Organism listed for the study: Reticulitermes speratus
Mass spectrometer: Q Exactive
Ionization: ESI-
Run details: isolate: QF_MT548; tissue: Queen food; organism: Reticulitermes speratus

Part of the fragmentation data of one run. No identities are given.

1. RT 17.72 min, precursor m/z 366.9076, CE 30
(50.2414,244); (56.5314,285);
(60.3519,248); (91.5751,999);
(102.8882,324); (162.8165,308);
(174.9560,458); (195.4523,341);
(291.5627,384)

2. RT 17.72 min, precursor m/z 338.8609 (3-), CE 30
(78.7407,70); (82.4086,69);
(88.0742,71); (90.9323,72);
(91.5747,239); (102.9478,384);
(103.9192,206); (126.9928,77);
(133.2095,101); (146.9379,999);
(147.9399,70); (190.9281,333);
(216.8515,76); (230.7691,74);
(621.2513,91); (683.1874,92);
(695.0743,94); (921.2004,90)

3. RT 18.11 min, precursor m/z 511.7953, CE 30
(57.2792,348); (57.8396,416);
(63.4798,381); (73.8688,455);
(75.5492,424); (83.7298,404);
(91.5729,999); (91.5790,922);
(92.1854,515); (95.9583,463);
(114.6709,448); (131.4036,518);
(133.9287,430); (280.6911,500)

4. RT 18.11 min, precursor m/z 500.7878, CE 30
(105.9498,751); (146.9373,991);
(309.2096,969); (333.0104,999);
(409.9702,815); (461.1970,904)

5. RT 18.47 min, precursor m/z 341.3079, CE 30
(94.1274,32); (100.9524,31);
(102.9480,67); (144.9425,52);
(145.9411,93); (146.9379,106);
(223.0596,46); (244.1191,35);
(267.0481,44); (313.0561,121);
(335.0623,33); (341.3074,999)

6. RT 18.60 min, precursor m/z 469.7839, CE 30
(83.0540,920); (97.0157,878);
(144.9590,937); (174.9563,999);
(182.1036,901); (386.8364,889)

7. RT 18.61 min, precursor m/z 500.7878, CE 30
(63.9271,636); (132.0984,695);
(157.1021,701); (177.0132,705);
(266.7646,747); (283.0605,999);
(464.5511,746)

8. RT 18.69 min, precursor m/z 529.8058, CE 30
(58.5873,475); (61.3974,431);
(65.2083,432); (72.3730,418);
(73.3380,540); (91.5736,906);
(91.5785,999); (119.7194,517);
(122.4525,463); (130.8235,576);
(142.5909,715); (164.1405,491);
(399.3408,498)

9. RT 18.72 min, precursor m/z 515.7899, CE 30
(56.3765,208); (56.5793,234);
(59.0571,205); (64.7838,195);
(91.5769,999); (120.2507,236);
(143.0944,238); (324.4368,328);
(452.0369,277)

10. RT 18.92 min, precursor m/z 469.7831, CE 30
(97.9973,763); (122.0407,845);
(308.7542,999); (345.0570,864)

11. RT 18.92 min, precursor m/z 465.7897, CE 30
(66.0367,219); (137.1552,240);
(146.9604,349); (174.9558,999);
(230.8257,227); (292.2462,246)

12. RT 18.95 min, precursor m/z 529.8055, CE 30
(192.1218,952); (254.9951,782);
(270.1680,784); (501.1884,999)
